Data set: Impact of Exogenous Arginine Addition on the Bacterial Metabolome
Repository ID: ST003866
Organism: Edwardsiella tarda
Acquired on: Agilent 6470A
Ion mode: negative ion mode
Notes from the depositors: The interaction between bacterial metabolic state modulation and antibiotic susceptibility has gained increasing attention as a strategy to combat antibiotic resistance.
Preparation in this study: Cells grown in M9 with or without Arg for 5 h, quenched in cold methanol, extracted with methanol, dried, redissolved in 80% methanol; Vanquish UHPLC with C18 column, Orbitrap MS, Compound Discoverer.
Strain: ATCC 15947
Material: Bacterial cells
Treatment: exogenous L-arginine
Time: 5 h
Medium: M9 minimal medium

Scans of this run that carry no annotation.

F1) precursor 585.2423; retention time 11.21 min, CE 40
mz=78.9579 int=11 / mz=110.9843 int=10 / mz=112.9847 int=11 / mz=167.0106 int=20 / mz=174.9548 int=10
mz=281.2481 int=100 / mz=392.0941 int=5 / mz=449.2676 int=63 / mz=450.2684 int=5 / mz=517.2547 int=23

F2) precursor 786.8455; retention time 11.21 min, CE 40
mz=103.1349 int=5 / mz=112.9842 int=7 / mz=142.1773 int=6 / mz=146.9602 int=31 / mz=174.9551 int=100
mz=242.9424 int=32 / mz=310.9309 int=21 / mz=378.9170 int=31 / mz=446.9033 int=7 / mz=695.2159 int=7

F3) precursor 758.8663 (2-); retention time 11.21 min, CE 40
mz=112.9844 int=100 / mz=152.9949 int=22 / mz=180.9728 int=14 / mz=248.9599 int=46 / mz=255.2324 int=21
mz=316.9474 int=23 / mz=452.9189 int=13 / mz=487.2260 int=11 / mz=588.8984 int=12 / mz=690.5112 int=11

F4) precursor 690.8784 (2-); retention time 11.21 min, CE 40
mz=112.9843 int=100 / mz=180.9721 int=16 / mz=217.7498 int=38 / mz=217.7767 int=39 / mz=248.9599 int=32
mz=255.2324 int=91 / mz=283.2654 int=14 / mz=316.9487 int=16 / mz=351.2518 int=10 / mz=452.9196 int=11

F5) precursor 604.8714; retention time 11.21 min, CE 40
mz=78.9578 int=32 / mz=112.9843 int=100 / mz=115.9192 int=17 / mz=152.9953 int=35 / mz=180.9726 int=13
mz=217.7465 int=45 / mz=248.9604 int=38 / mz=267.2340 int=13 / mz=268.2367 int=12 / mz=316.9475 int=14

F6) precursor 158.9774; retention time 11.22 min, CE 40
mz=70.9976 int=8 / mz=86.9925 int=16 / mz=99.9245 int=5 / mz=102.9875 int=40 / mz=114.9873 int=8
mz=115.9196 int=5 / mz=130.9824 int=100 / mz=131.9830 int=4 / mz=144.9982 int=2 / mz=158.9770 int=6

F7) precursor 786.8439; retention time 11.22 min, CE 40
mz=112.9842 int=6 / mz=146.9598 int=35 / mz=174.9552 int=100 / mz=224.8600 int=8 / mz=242.9432 int=28
mz=310.9312 int=20 / mz=347.2432 int=6 / mz=378.8717 int=6 / mz=378.9180 int=30 / mz=446.9059 int=6

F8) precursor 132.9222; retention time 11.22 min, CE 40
mz=99.9248 int=1 / mz=100.9323 int=5 / mz=115.8936 int=1 / mz=115.9195 int=100 / mz=115.9398 int=2
mz=116.9195 int=8 / mz=117.9174 int=6 / mz=132.9223 int=10

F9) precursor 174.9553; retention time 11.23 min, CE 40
mz=100.9249 int=1 / mz=102.9697 int=1 / mz=116.9275 int=3 / mz=118.9651 int=35 / mz=132.9808 int=2
mz=146.9312 int=1 / mz=146.9603 int=100 / mz=147.9628 int=1 / mz=160.9758 int=7 / mz=174.9552 int=14

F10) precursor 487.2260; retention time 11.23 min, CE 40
mz=57.0578 int=7 / mz=112.9843 int=67 / mz=130.9423 int=9 / mz=172.1064 int=9 / mz=197.9880 int=8
mz=202.2215 int=8 / mz=217.9665 int=100 / mz=283.2637 int=65 / mz=351.2516 int=85

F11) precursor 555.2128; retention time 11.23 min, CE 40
mz=112.9843 int=100 / mz=130.9432 int=6 / mz=152.9946 int=9 / mz=180.9733 int=7 / mz=261.8436 int=6
mz=283.2625 int=42 / mz=312.3360 int=6 / mz=351.2509 int=55 / mz=387.2396 int=6 / mz=419.2387 int=9

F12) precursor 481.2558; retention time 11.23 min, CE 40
mz=78.9577 int=14 / mz=112.0065 int=8 / mz=146.9601 int=15 / mz=152.9953 int=20 / mz=174.9548 int=11
mz=253.2164 int=100 / mz=269.9918 int=10 / mz=295.7483 int=8 / mz=413.2232 int=42 / mz=481.2604 int=63

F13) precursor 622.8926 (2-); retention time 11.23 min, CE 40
mz=112.9842 int=100 / mz=130.9429 int=8 / mz=152.9947 int=24 / mz=180.9723 int=9 / mz=248.9601 int=21
mz=267.2320 int=11 / mz=283.2637 int=29 / mz=351.2529 int=46 / mz=419.2396 int=10 / mz=487.2259 int=19

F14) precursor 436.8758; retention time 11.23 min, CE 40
mz=78.9576 int=14 / mz=110.9842 int=7 / mz=152.9949 int=6 / mz=164.9263 int=11 / mz=167.0109 int=6
mz=174.9549 int=5 / mz=267.2329 int=29 / mz=268.2361 int=100 / mz=269.2123 int=7 / mz=269.2418 int=6

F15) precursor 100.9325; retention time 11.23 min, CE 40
mz=56.9680 int=1 / mz=68.9967 int=1 / mz=85.9995 int=4 / mz=100.9325 int=100

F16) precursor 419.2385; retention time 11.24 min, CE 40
mz=60.8858 int=6 / mz=112.9845 int=60 / mz=130.9427 int=8 / mz=283.2637 int=88 / mz=294.9827 int=6
mz=311.7849 int=6 / mz=327.2011 int=6 / mz=351.2513 int=100

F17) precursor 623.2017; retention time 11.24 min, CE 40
mz=101.9684 int=6 / mz=112.9844 int=100 / mz=130.9431 int=8 / mz=180.9729 int=9 / mz=248.9596 int=16
mz=283.2647 int=42 / mz=294.1289 int=6 / mz=351.2517 int=43 / mz=419.2413 int=7 / mz=487.2316 int=7

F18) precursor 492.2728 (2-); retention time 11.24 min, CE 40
mz=78.9577 int=15 / mz=152.9950 int=31 / mz=174.9557 int=10 / mz=227.2011 int=80 / mz=253.2184 int=12
mz=267.2325 int=100 / mz=295.2628 int=38 / mz=303.4473 int=11 / mz=424.2483 int=34 / mz=451.2166 int=8

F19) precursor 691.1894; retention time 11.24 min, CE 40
mz=112.9842 int=100 / mz=180.9718 int=20 / mz=248.9592 int=36 / mz=255.2325 int=22 / mz=283.2650 int=19
mz=305.9352 int=6 / mz=316.9469 int=11 / mz=351.2520 int=27 / mz=419.2407 int=8 / mz=487.2209 int=7

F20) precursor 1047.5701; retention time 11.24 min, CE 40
mz=78.9578 int=60 / mz=96.9680 int=6 / mz=112.9843 int=5 / mz=152.9947 int=100 / mz=196.0374 int=4
mz=267.2328 int=79 / mz=268.2369 int=3 / mz=560.3033 int=9 / mz=695.1907 int=3 / mz=1047.5681 int=47

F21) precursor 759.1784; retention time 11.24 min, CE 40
mz=112.9844 int=100 / mz=180.9720 int=11 / mz=224.8339 int=5 / mz=224.8588 int=8 / mz=248.9599 int=26
mz=283.2642 int=19 / mz=316.9469 int=11 / mz=351.2527 int=19 / mz=487.2305 int=12 / mz=555.2280 int=5

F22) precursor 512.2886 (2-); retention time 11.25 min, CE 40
mz=78.9577 int=10 / mz=104.9529 int=2 / mz=152.9946 int=27 / mz=218.5010 int=4 / mz=267.2327 int=100
mz=268.2360 int=7 / mz=387.1738 int=3 / mz=512.2880 int=22 / mz=603.3406 int=5 / mz=757.3474 int=13

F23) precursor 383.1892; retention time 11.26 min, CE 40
mz=99.9245 int=54 / mz=100.9321 int=10 / mz=110.9743 int=63 / mz=115.9190 int=28 / mz=116.9272 int=90
mz=150.9531 int=10 / mz=178.9476 int=16 / mz=178.9622 int=28 / mz=352.9263 int=7 / mz=383.1894 int=100

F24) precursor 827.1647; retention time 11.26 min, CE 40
mz=112.9843 int=100 / mz=180.9719 int=13 / mz=218.1150 int=49 / mz=248.9603 int=31 / mz=283.2637 int=14
mz=316.9492 int=19 / mz=351.2502 int=15 / mz=487.2294 int=12 / mz=555.2147 int=10 / mz=818.3273 int=5

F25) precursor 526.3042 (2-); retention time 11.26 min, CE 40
mz=78.9578 int=34 / mz=136.5819 int=12 / mz=152.9946 int=76 / mz=219.8307 int=48 / mz=219.8558 int=26
mz=267.2325 int=100 / mz=295.2638 int=94 / mz=296.2689 int=19 / mz=488.0665 int=13 / mz=526.3040 int=95

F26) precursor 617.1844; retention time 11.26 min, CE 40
mz=146.9603 int=46 / mz=152.9944 int=26 / mz=174.9556 int=80 / mz=217.7506 int=12 / mz=224.8684 int=12
mz=242.9425 int=16 / mz=279.2323 int=11 / mz=383.2061 int=11 / mz=413.2216 int=100 / mz=481.2103 int=16

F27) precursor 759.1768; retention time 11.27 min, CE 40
mz=112.9843 int=100 / mz=180.9718 int=11 / mz=248.9606 int=29 / mz=283.2638 int=19 / mz=316.9466 int=7
mz=351.2511 int=25 / mz=384.9375 int=6 / mz=419.2391 int=12 / mz=487.2292 int=15 / mz=695.4830 int=6

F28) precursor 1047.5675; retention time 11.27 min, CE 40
mz=78.9578 int=55 / mz=96.9686 int=4 / mz=112.9843 int=5 / mz=140.0108 int=3 / mz=152.9947 int=100
mz=196.0375 int=4 / mz=267.2326 int=72 / mz=330.8432 int=2 / mz=560.2996 int=11 / mz=1047.5687 int=45

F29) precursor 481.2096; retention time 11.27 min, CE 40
mz=78.9577 int=18 / mz=118.9649 int=14 / mz=146.9600 int=37 / mz=152.9950 int=18 / mz=174.9541 int=38
mz=219.0892 int=68 / mz=228.0702 int=7 / mz=253.2171 int=95 / mz=373.8124 int=8 / mz=413.2214 int=100

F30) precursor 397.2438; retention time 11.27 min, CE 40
mz=90.9323 int=67 / mz=115.9193 int=36 / mz=146.9217 int=38 / mz=192.9279 int=57 / mz=217.9894 int=69
mz=260.9038 int=27 / mz=283.2639 int=26 / mz=341.2557 int=46 / mz=369.2506 int=46 / mz=397.2441 int=100

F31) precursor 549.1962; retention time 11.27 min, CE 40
mz=146.9602 int=35 / mz=152.9954 int=11 / mz=174.9549 int=59 / mz=217.9781 int=34 / mz=218.0175 int=18
mz=224.8615 int=14 / mz=228.0043 int=10 / mz=253.2173 int=14 / mz=267.2328 int=11 / mz=413.2213 int=100

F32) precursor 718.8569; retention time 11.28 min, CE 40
mz=127.0094 int=3 / mz=146.9602 int=35 / mz=151.0013 int=3 / mz=174.9552 int=100 / mz=214.2412 int=3
mz=242.9431 int=28 / mz=310.9316 int=30 / mz=378.9182 int=27 / mz=446.9053 int=5 / mz=470.8562 int=3

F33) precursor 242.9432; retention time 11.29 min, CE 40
mz=118.9651 int=19 / mz=132.9810 int=1 / mz=146.9601 int=76 / mz=160.9760 int=3 / mz=174.9553 int=100
mz=174.9917 int=1 / mz=219.2729 int=4

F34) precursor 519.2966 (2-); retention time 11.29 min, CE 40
mz=78.9578 int=15 / mz=110.9744 int=6 / mz=152.9949 int=34 / mz=178.9628 int=3 / mz=217.9762 int=11
mz=267.2328 int=100 / mz=268.2365 int=7 / mz=519.2966 int=18 / mz=617.3564 int=3 / mz=771.3606 int=14

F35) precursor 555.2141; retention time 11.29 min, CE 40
mz=78.9578 int=4 / mz=90.1243 int=3 / mz=112.9844 int=100 / mz=130.9435 int=6 / mz=152.9946 int=3
mz=180.9720 int=8 / mz=248.9602 int=6 / mz=283.2642 int=43 / mz=351.2514 int=51 / mz=419.2396 int=8

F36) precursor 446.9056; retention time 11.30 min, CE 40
mz=118.9653 int=3 / mz=146.9600 int=45 / mz=160.9760 int=2 / mz=174.9552 int=100 / mz=221.8374 int=2
mz=221.8624 int=2 / mz=242.9429 int=39 / mz=274.7804 int=1 / mz=310.9297 int=7 / mz=426.9957 int=1

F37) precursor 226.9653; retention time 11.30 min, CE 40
mz=70.9976 int=6 / mz=86.9925 int=12 / mz=102.9875 int=15 / mz=114.9874 int=16 / mz=130.9824 int=93
mz=131.9834 int=3 / mz=142.9910 int=3 / mz=158.9776 int=100 / mz=159.9788 int=5 / mz=162.9982 int=2

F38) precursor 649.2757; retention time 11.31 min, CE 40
mz=78.9579 int=100 / mz=104.9524 int=42 / mz=112.9840 int=27 / mz=130.9432 int=12 / mz=152.9949 int=74
mz=171.0063 int=50 / mz=174.9548 int=18 / mz=240.9295 int=27 / mz=308.9150 int=33 / mz=649.2803 int=32

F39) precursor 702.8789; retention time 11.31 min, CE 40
mz=78.9580 int=11 / mz=112.9845 int=10 / mz=114.9877 int=16 / mz=130.9827 int=32 / mz=158.9776 int=100
mz=174.9552 int=14 / mz=226.9656 int=36 / mz=267.2334 int=19 / mz=294.9540 int=37 / mz=362.9420 int=29

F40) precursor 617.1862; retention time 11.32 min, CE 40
mz=78.9581 int=30 / mz=146.9602 int=52 / mz=152.9949 int=66 / mz=174.9555 int=100 / mz=220.2407 int=58
mz=220.2679 int=74 / mz=267.2339 int=37 / mz=279.2339 int=63 / mz=413.2241 int=82 / mz=615.4304 int=31

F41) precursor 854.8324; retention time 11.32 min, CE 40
mz=75.0623 int=4 / mz=112.9844 int=7 / mz=146.9603 int=29 / mz=174.9551 int=100 / mz=233.9960 int=4
mz=242.9435 int=25 / mz=310.9305 int=16 / mz=378.9174 int=34 / mz=446.9069 int=17 / mz=514.8948 int=6

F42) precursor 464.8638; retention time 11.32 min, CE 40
mz=78.9578 int=13 / mz=115.9193 int=5 / mz=130.9431 int=4 / mz=140.0106 int=3 / mz=192.9280 int=2
mz=196.0375 int=7 / mz=248.9008 int=3 / mz=260.8996 int=5 / mz=267.2328 int=100 / mz=268.2365 int=9

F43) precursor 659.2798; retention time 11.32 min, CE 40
mz=78.9579 int=15 / mz=112.9845 int=44 / mz=152.9954 int=18 / mz=218.1042 int=68 / mz=218.1314 int=38
mz=253.2174 int=32 / mz=255.2321 int=14 / mz=295.2642 int=100 / mz=316.9480 int=12 / mz=523.3023 int=69

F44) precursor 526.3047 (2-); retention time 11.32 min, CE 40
mz=78.9578 int=36 / mz=152.9947 int=72 / mz=218.0941 int=13 / mz=218.0996 int=13 / mz=267.2327 int=100
mz=268.2355 int=14 / mz=295.2638 int=79 / mz=296.2674 int=17 / mz=526.3062 int=69 / mz=757.3454 int=13

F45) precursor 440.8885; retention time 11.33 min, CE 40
mz=54.9707 int=5 / mz=68.0976 int=5 / mz=88.9766 int=5 / mz=118.9650 int=10 / mz=130.1100 int=5
mz=136.8855 int=6 / mz=146.9603 int=64 / mz=162.0637 int=6 / mz=174.9553 int=100 / mz=304.9138 int=96

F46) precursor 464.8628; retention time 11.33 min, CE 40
mz=78.9578 int=11 / mz=100.9321 int=3 / mz=115.9196 int=5 / mz=130.9428 int=4 / mz=196.0379 int=7
mz=217.9333 int=13 / mz=248.9007 int=4 / mz=260.9005 int=6 / mz=267.2330 int=100 / mz=268.2363 int=10

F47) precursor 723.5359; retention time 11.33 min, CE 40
mz=100.9324 int=28 / mz=110.9746 int=9 / mz=112.9844 int=13 / mz=115.9195 int=100 / mz=130.9426 int=39
mz=178.9482 int=8 / mz=200.9919 int=7 / mz=248.9629 int=8 / mz=476.2970 int=9 / mz=552.7906 int=9

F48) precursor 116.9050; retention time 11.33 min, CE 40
mz=99.9246 int=100 / mz=100.9248 int=24 / mz=101.9224 int=3 / mz=116.9036 int=7

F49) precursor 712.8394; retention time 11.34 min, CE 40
mz=78.9580 int=7 / mz=146.9601 int=39 / mz=174.9551 int=100 / mz=220.1409 int=21 / mz=257.9216 int=5
mz=267.2337 int=9 / mz=304.9133 int=80 / mz=372.9040 int=22 / mz=440.8893 int=14

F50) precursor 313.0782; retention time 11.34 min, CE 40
mz=74.9895 int=27 / mz=91.0208 int=100 / mz=100.9324 int=10 / mz=115.9195 int=49 / mz=130.9431 int=30
mz=146.9599 int=19 / mz=174.9551 int=20 / mz=176.9588 int=24 / mz=252.9885 int=9 / mz=297.0477 int=11

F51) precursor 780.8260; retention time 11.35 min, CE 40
mz=146.9598 int=42 / mz=174.9551 int=100 / mz=275.8195 int=7 / mz=281.3049 int=7 / mz=304.9133 int=62
mz=347.6908 int=7 / mz=372.9012 int=26 / mz=440.8901 int=23

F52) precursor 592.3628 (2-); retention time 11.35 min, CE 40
mz=152.9949 int=43 / mz=174.9551 int=15 / mz=218.1827 int=23 / mz=279.2326 int=100 / mz=280.2354 int=12
mz=295.2629 int=16 / mz=296.2667 int=44 / mz=415.2265 int=11 / mz=461.2493 int=6 / mz=524.3073 int=40

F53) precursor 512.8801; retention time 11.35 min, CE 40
mz=78.9577 int=18 / mz=96.9684 int=2 / mz=104.9521 int=2 / mz=152.9947 int=33 / mz=196.0374 int=1
mz=267.2328 int=100 / mz=268.2362 int=12 / mz=387.1731 int=2 / mz=387.6764 int=1 / mz=464.2775 int=2

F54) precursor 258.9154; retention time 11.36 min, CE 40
mz=58.9577 int=10 / mz=87.9241 int=10 / mz=101.9233 int=7 / mz=102.9475 int=100 / mz=113.9254 int=9
mz=146.9379 int=51 / mz=174.9981 int=7 / mz=190.9278 int=18 / mz=217.8719 int=23 / mz=217.8989 int=46

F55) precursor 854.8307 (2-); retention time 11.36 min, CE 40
mz=146.9600 int=19 / mz=174.9550 int=100 / mz=218.3068 int=15 / mz=242.9428 int=34 / mz=304.9128 int=3
mz=310.9307 int=16 / mz=378.9182 int=26 / mz=446.9050 int=24 / mz=514.8918 int=15 / mz=582.8804 int=3

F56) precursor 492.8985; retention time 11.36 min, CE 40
mz=78.9578 int=57 / mz=146.9606 int=38 / mz=152.9943 int=48 / mz=174.9551 int=74 / mz=218.0678 int=52
mz=218.0950 int=32 / mz=227.2013 int=68 / mz=267.2322 int=100 / mz=288.9362 int=94 / mz=295.2630 int=33

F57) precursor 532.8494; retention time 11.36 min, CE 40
mz=78.9577 int=22 / mz=100.9321 int=15 / mz=115.9195 int=29 / mz=130.9431 int=18 / mz=227.1995 int=12
mz=248.9028 int=31 / mz=260.9012 int=29 / mz=267.2327 int=100 / mz=328.8907 int=20 / mz=464.2786 int=47

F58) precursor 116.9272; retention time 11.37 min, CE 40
mz=99.9246 int=20 / mz=100.9247 int=5 / mz=101.9229 int=1 / mz=116.9277 int=100

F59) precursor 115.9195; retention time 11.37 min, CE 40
mz=99.9246 int=29 / mz=100.9248 int=2 / mz=115.9196 int=100

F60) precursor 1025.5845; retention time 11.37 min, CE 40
mz=78.9578 int=63 / mz=96.9683 int=6 / mz=152.9948 int=100 / mz=218.2291 int=5 / mz=267.2326 int=58
mz=268.2351 int=3 / mz=421.2370 int=2 / mz=560.2987 int=26 / mz=603.3398 int=2 / mz=1025.5864 int=30

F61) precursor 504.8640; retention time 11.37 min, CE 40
mz=136.9314 int=29 / mz=146.9602 int=31 / mz=164.9263 int=100 / mz=174.9552 int=61 / mz=220.1817 int=46
mz=232.9146 int=32 / mz=267.2324 int=27 / mz=268.2356 int=39 / mz=300.9025 int=41 / mz=436.2565 int=31

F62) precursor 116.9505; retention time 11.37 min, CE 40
mz=99.9246 int=100 / mz=100.9246 int=24 / mz=101.9228 int=3

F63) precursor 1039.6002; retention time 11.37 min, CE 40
mz=78.9578 int=100 / mz=96.9685 int=10 / mz=112.9851 int=4 / mz=152.9947 int=97 / mz=174.9554 int=6
mz=267.2324 int=74 / mz=268.2366 int=6 / mz=1007.5748 int=49 / mz=1008.5862 int=5 / mz=1039.6123 int=4

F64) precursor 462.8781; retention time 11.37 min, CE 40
mz=78.9580 int=47 / mz=146.9376 int=47 / mz=146.9601 int=37 / mz=152.9952 int=39 / mz=174.9553 int=100
mz=190.9283 int=44 / mz=224.8579 int=59 / mz=227.2009 int=65 / mz=267.2331 int=72 / mz=295.2640 int=59

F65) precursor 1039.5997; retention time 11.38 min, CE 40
mz=78.9578 int=85 / mz=96.9686 int=9 / mz=152.9948 int=100 / mz=171.0050 int=4 / mz=267.2327 int=74
mz=267.2650 int=4 / mz=268.2363 int=7 / mz=1007.5753 int=51 / mz=1008.5992 int=6 / mz=1039.5964 int=4

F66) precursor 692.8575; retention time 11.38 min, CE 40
mz=148.9557 int=100 / mz=174.9552 int=22 / mz=216.9436 int=48 / mz=219.0400 int=61 / mz=219.0673 int=36
mz=284.9321 int=38 / mz=352.9203 int=51 / mz=420.9045 int=32 / mz=473.1731 int=16 / mz=532.3626 int=14

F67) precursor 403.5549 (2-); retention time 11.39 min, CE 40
mz=78.9578 int=100 / mz=100.9323 int=19 / mz=115.9195 int=45 / mz=130.9430 int=70 / mz=134.0460 int=33
mz=158.9243 int=8 / mz=198.9310 int=23 / mz=221.5511 int=10 / mz=267.2325 int=42 / mz=403.5545 int=13

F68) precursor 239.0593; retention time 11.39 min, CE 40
mz=74.9897 int=6 / mz=91.0207 int=8 / mz=102.9555 int=66 / mz=112.9845 int=6 / mz=149.0084 int=3
mz=223.0022 int=3 / mz=223.0277 int=100 / mz=224.0287 int=4

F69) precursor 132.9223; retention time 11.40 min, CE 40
mz=99.9244 int=1 / mz=100.9324 int=5 / mz=115.9195 int=100 / mz=115.9437 int=1 / mz=116.9195 int=8
mz=117.9173 int=7 / mz=132.9222 int=11

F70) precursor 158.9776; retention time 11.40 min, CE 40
mz=70.9976 int=7 / mz=86.9925 int=14 / mz=99.9246 int=4 / mz=102.9875 int=38 / mz=114.9874 int=8
mz=115.9194 int=3 / mz=130.9826 int=100 / mz=131.9834 int=4 / mz=144.9981 int=3 / mz=158.9773 int=6

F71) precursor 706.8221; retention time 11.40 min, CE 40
mz=146.9600 int=53 / mz=174.9551 int=100 / mz=216.1969 int=6 / mz=254.2930 int=7 / mz=281.2740 int=8
mz=304.9145 int=63 / mz=383.9732 int=7 / mz=434.8710 int=74 / mz=502.8606 int=13 / mz=624.2192 int=7

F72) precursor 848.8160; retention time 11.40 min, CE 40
mz=112.9839 int=5 / mz=146.9599 int=35 / mz=174.9550 int=100 / mz=217.7730 int=54 / mz=217.7990 int=10
mz=223.0186 int=4 / mz=304.9128 int=62 / mz=372.9009 int=21 / mz=440.8890 int=33 / mz=508.8802 int=10

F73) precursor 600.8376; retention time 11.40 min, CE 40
mz=78.9577 int=23 / mz=115.9195 int=53 / mz=130.9427 int=26 / mz=152.9946 int=45 / mz=174.9546 int=34
mz=218.0887 int=100 / mz=260.9022 int=41 / mz=267.2322 int=26 / mz=279.2315 int=58 / mz=328.8914 int=41

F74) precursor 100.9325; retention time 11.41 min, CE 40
mz=83.9295 int=1 / mz=85.9996 int=3 / mz=100.9323 int=100

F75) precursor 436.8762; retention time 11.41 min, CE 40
mz=78.9577 int=16 / mz=136.9308 int=16 / mz=146.9601 int=16 / mz=164.9261 int=46 / mz=174.9551 int=26
mz=232.9136 int=20 / mz=242.9433 int=8 / mz=267.2325 int=27 / mz=268.2363 int=100 / mz=269.2124 int=8

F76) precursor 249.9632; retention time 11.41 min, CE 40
mz=79.9562 int=12 / mz=84.0496 int=8 / mz=112.9843 int=100 / mz=113.9876 int=93 / mz=118.8982 int=8
mz=208.8661 int=8

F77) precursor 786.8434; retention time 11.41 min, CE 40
mz=71.0989 int=3 / mz=146.9599 int=40 / mz=174.9550 int=100 / mz=215.0682 int=3 / mz=218.0786 int=39
mz=238.9297 int=3 / mz=242.9429 int=25 / mz=310.9300 int=17 / mz=378.9167 int=30 / mz=446.9083 int=5

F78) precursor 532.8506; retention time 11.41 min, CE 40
mz=78.9577 int=24 / mz=100.9322 int=16 / mz=115.9195 int=36 / mz=130.9426 int=21 / mz=218.7568 int=16
mz=248.9020 int=16 / mz=260.9004 int=30 / mz=267.2327 int=100 / mz=328.8859 int=29 / mz=464.2766 int=44

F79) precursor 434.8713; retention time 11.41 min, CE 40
mz=78.9579 int=8 / mz=110.9841 int=6 / mz=118.9647 int=3 / mz=146.9599 int=19 / mz=152.9948 int=3
mz=167.0102 int=6 / mz=174.9551 int=26 / mz=218.0945 int=9 / mz=267.2328 int=100 / mz=304.9137 int=25

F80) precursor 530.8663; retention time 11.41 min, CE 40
mz=145.1182 int=14 / mz=146.9601 int=29 / mz=152.9951 int=33 / mz=174.9556 int=75 / mz=218.9214 int=100
mz=223.1973 int=12 / mz=227.2013 int=40 / mz=242.9439 int=30 / mz=267.2332 int=44 / mz=310.9285 int=14

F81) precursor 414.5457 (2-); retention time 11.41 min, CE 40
mz=78.9578 int=80 / mz=120.9607 int=16 / mz=146.9604 int=10 / mz=148.9561 int=44 / mz=174.9555 int=22
mz=220.1907 int=34 / mz=222.9252 int=12 / mz=250.9197 int=20 / mz=278.9142 int=100 / mz=708.1292 int=6

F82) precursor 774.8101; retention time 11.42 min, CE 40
mz=146.9602 int=45 / mz=174.9550 int=100 / mz=210.0443 int=6 / mz=273.8463 int=6 / mz=304.9134 int=65
mz=434.8718 int=61 / mz=498.7106 int=6 / mz=502.8637 int=21 / mz=534.0648 int=6 / mz=550.6590 int=6

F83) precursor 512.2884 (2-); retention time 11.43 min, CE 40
mz=78.9577 int=11 / mz=152.9947 int=27 / mz=218.5196 int=4 / mz=267.2327 int=100 / mz=268.2359 int=7
mz=308.9071 int=2 / mz=387.1754 int=2 / mz=512.2881 int=26 / mz=603.3431 int=5 / mz=757.3455 int=11

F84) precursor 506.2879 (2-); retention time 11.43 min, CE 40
mz=78.9577 int=24 / mz=152.9951 int=63 / mz=174.9544 int=31 / mz=218.2666 int=52 / mz=218.2931 int=20
mz=227.2011 int=19 / mz=253.2162 int=16 / mz=255.2324 int=68 / mz=267.2325 int=100 / mz=506.2906 int=38

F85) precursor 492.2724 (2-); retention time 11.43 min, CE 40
mz=78.9578 int=30 / mz=146.9602 int=20 / mz=152.9950 int=31 / mz=174.9552 int=54 / mz=217.8141 int=100
mz=227.2016 int=65 / mz=267.2324 int=93 / mz=288.9359 int=62 / mz=295.2646 int=31 / mz=492.2682 int=55

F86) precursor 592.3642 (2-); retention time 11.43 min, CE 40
mz=152.9946 int=46 / mz=174.9554 int=18 / mz=218.0808 int=25 / mz=279.2327 int=100 / mz=280.2358 int=11
mz=296.2666 int=10 / mz=304.9142 int=8 / mz=415.2243 int=10 / mz=461.2486 int=8 / mz=524.3062 int=12

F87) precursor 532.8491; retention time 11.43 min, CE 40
mz=78.9576 int=34 / mz=115.9193 int=50 / mz=130.9429 int=30 / mz=152.9950 int=19 / mz=218.0714 int=22
mz=248.9027 int=21 / mz=260.9012 int=34 / mz=267.2325 int=100 / mz=328.8891 int=29 / mz=464.2780 int=57

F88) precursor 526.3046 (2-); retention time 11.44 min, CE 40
mz=78.9579 int=36 / mz=146.9603 int=16 / mz=152.9948 int=76 / mz=174.9560 int=32 / mz=267.2328 int=100
mz=295.2636 int=94 / mz=321.9023 int=15 / mz=332.8552 int=15 / mz=390.8582 int=19 / mz=526.3038 int=91

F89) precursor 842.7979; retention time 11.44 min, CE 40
mz=69.0981 int=7 / mz=104.1175 int=6 / mz=146.9600 int=44 / mz=174.9552 int=100 / mz=304.9135 int=76
mz=420.1825 int=7 / mz=434.8683 int=40 / mz=502.8590 int=30 / mz=570.8561 int=8

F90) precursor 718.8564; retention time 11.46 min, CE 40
mz=115.9195 int=4 / mz=146.9600 int=31 / mz=173.1810 int=4 / mz=174.9551 int=100 / mz=217.9934 int=38
mz=242.9431 int=26 / mz=304.9151 int=5 / mz=310.9300 int=22 / mz=378.9165 int=22 / mz=628.9087 int=4

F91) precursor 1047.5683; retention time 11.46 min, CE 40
mz=78.9578 int=61 / mz=96.9680 int=5 / mz=146.9600 int=7 / mz=152.9948 int=100 / mz=174.9553 int=13
mz=196.0369 int=5 / mz=267.2327 int=78 / mz=304.9142 int=6 / mz=560.3013 int=9 / mz=1047.5685 int=47

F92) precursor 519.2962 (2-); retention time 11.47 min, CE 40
mz=78.9578 int=17 / mz=152.9947 int=34 / mz=174.9552 int=5 / mz=178.9477 int=5 / mz=220.9161 int=5
mz=267.2327 int=100 / mz=268.2359 int=8 / mz=304.9135 int=4 / mz=519.2959 int=15 / mz=771.3588 int=12

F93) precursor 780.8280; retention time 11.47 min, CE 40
mz=118.9650 int=5 / mz=146.9601 int=44 / mz=174.9551 int=100 / mz=217.7978 int=14 / mz=217.8244 int=30
mz=304.9136 int=65 / mz=304.9489 int=6 / mz=372.9009 int=26 / mz=440.8880 int=29 / mz=508.8773 int=6

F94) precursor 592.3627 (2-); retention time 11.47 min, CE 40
mz=146.9597 int=10 / mz=152.9947 int=50 / mz=174.9550 int=23 / mz=218.3525 int=20 / mz=279.2325 int=100
mz=280.2361 int=11 / mz=304.9134 int=11 / mz=415.2230 int=12 / mz=461.2483 int=5 / mz=592.3651 int=10

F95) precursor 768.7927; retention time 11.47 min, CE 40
mz=71.9606 int=5 / mz=78.9580 int=7 / mz=146.9603 int=49 / mz=174.9551 int=100 / mz=219.1620 int=37
mz=257.0091 int=5 / mz=304.9141 int=49 / mz=434.8709 int=27 / mz=557.9344 int=6 / mz=564.8288 int=38

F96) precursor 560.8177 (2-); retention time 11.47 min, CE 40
mz=146.9599 int=39 / mz=152.9946 int=27 / mz=158.9771 int=28 / mz=164.9264 int=44 / mz=174.9550 int=100
mz=267.2321 int=26 / mz=288.9364 int=94 / mz=294.8845 int=30 / mz=356.9245 int=19 / mz=424.8441 int=25

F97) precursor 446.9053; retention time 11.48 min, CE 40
mz=118.9649 int=4 / mz=146.9600 int=47 / mz=160.9753 int=2 / mz=174.9552 int=100 / mz=221.8421 int=2
mz=242.9431 int=43 / mz=242.9721 int=1 / mz=310.9315 int=7

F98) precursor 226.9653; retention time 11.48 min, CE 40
mz=70.9976 int=7 / mz=86.9926 int=10 / mz=102.9875 int=18 / mz=114.9873 int=17 / mz=130.9824 int=88
mz=131.9834 int=4 / mz=144.9978 int=3 / mz=158.9775 int=100 / mz=159.9785 int=5 / mz=162.9970 int=2

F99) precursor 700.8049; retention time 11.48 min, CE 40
mz=118.9648 int=6 / mz=136.8232 int=3 / mz=146.9599 int=53 / mz=174.9551 int=100 / mz=217.9074 int=35
mz=304.9135 int=51 / mz=350.7243 int=3 / mz=434.8706 int=29 / mz=564.8315 int=29

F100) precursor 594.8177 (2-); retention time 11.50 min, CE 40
mz=115.9193 int=23 / mz=146.9603 int=36 / mz=152.9942 int=41 / mz=174.9550 int=72 / mz=218.0947 int=42
mz=218.1219 int=34 / mz=304.9138 int=27 / mz=332.8539 int=45 / mz=390.8580 int=100 / mz=548.2324 int=24
